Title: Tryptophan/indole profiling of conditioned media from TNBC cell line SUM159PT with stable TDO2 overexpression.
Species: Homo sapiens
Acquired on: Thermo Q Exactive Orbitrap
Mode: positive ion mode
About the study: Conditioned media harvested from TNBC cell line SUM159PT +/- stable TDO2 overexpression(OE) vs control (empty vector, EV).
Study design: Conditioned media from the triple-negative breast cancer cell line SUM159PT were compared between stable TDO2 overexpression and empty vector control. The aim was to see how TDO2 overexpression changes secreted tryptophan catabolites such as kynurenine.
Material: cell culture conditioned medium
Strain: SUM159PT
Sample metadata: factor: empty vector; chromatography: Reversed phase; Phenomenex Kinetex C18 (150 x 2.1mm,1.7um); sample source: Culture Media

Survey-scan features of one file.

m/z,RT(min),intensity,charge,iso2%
110.023,1.31,1.6e4,-,-
215.979,1.31,1.6e4,-,-
154.996,1.31,1.3e4,-,-
125.002,1.31,1.3e4,-,-
187.133,1.31,1.1e4,-,-
127.050,1.31,1.0e4,-,-
121.101,1.31,1.0e4,-,-
87.004,1.32,5.0e4,-,-
190.107,1.32,2.4e4,-,-
146.961,1.32,1.4e4,-,-
281.113,1.33,6.0e4,-,-
109.515,1.33,1.7e4,-,-
145.097,1.33,1.4e4,-,-
95.048,1.33,1.2e4,-,-
113.023,1.33,9.7e3,-,-
367.149,1.34,9.5e4,-,-
252.174,1.34,1.4e4,-,-
141.054,1.34,1.1e4,-,-
137.046,1.35,3.1e5,-,-
283.103,1.35,6.7e4,-,-
102.030,1.35,2.3e4,-,-
90.008,1.35,2.0e4,-,-
110.016,1.35,2.0e4,-,-
122.096,1.35,1.5e4,-,-
191.992,1.35,1.2e4,-,-
133.927,1.35,1.2e4,-,-
197.093,1.36,3.4e4,-,-
113.959,1.36,1.2e4,-,-
215.048,1.36,3.9e4,-,-
110.060,1.36,1.1e4,-,-
164.920,1.37,1.7e4,-,-
120.981,1.37,1.3e4,-,-
250.093,1.38,3.8e4,-,-
88.023,1.39,3.1e5,-,-
100.033,1.39,7.7e4,-,-
100.029,1.39,1.2e4,-,-
201.008,1.39,1.1e4,-,-
110.522,1.40,1.5e5,-,-
159.065,1.40,3.1e4,-,-
160.006,1.40,2.7e4,-,-
185.023,1.40,1.6e4,-,-
136.112,1.40,1.3e4,-,-
118.090,1.40,1.1e4,-,-
118.035,1.40,1.1e4,-,-
90.529,1.40,1.6e4,-,-
97.028,1.40,1.4e4,-,-
129.053,1.40,1.2e4,-,-
263.069,1.41,3.9e4,-,-
219.133,1.42,4.1e4,-,-
159.101,1.42,1.4e4,-,-
328.138,1.42,9.2e4,-,-
140.982,1.42,9.0e4,-,-
77.038,1.42,5.2e4,-,-
127.075,1.42,4.6e4,-,-
174.022,1.42,2.7e4,-,-
183.138,1.42,2.1e4,-,-
310.128,1.42,1.7e4,-,-
113.096,1.42,1.6e4,-,-
365.883,1.42,1.3e4,-,-
110.060,1.42,1.3e4,-,-
91.054,1.43,1.2e5,-,-
149.953,1.43,6.2e4,-,-
100.050,1.43,4.6e4,-,-
156.966,1.43,3.8e4,-,-
157.083,1.43,3.4e4,-,-
82.022,1.43,3.1e4,-,-
121.971,1.43,2.5e4,-,-
137.096,1.43,2.1e4,-,-
135.101,1.43,2.1e4,-,-
167.083,1.44,4.5e5,-,-
188.068,1.44,3.9e5,1,-
144.081,1.44,2.9e5,-,-
70.013,1.44,2.8e5,-,-
107.049,1.44,2.6e5,-,-
121.078,1.44,2.1e5,-,-
211.107,1.44,2.1e5,-,-
190.086,1.44,2.0e5,-,-
102.013,1.44,1.6e5,-,-
192.065,1.44,1.5e5,-,-
93.070,1.44,1.2e5,-,-
250.038,1.44,9.9e4,-,-
139.050,1.44,9.9e4,-,-
210.050,1.44,9.5e4,-,-
119.073,1.44,9.3e4,-,-
121.065,1.44,8.5e4,-,-
148.075,1.44,7.5e4,-,-
272.160,1.44,7.3e4,-,-
95.049,1.44,7.2e4,-,-
79.054,1.44,6.8e4,-,-
281.025,1.44,6.2e4,-,-
266.010,1.44,4.5e4,-,-
152.036,1.44,4.2e4,-,-
91.542,1.44,3.3e4,-,-
204.966,1.44,3.0e4,-,-
155.990,1.44,2.7e4,-,-
157.086,1.44,2.7e4,-,-
164.995,1.44,2.7e4,-,-
197.992,1.44,2.6e4,-,-
169.997,1.44,2.3e4,-,-
153.998,1.44,2.3e4,-,-
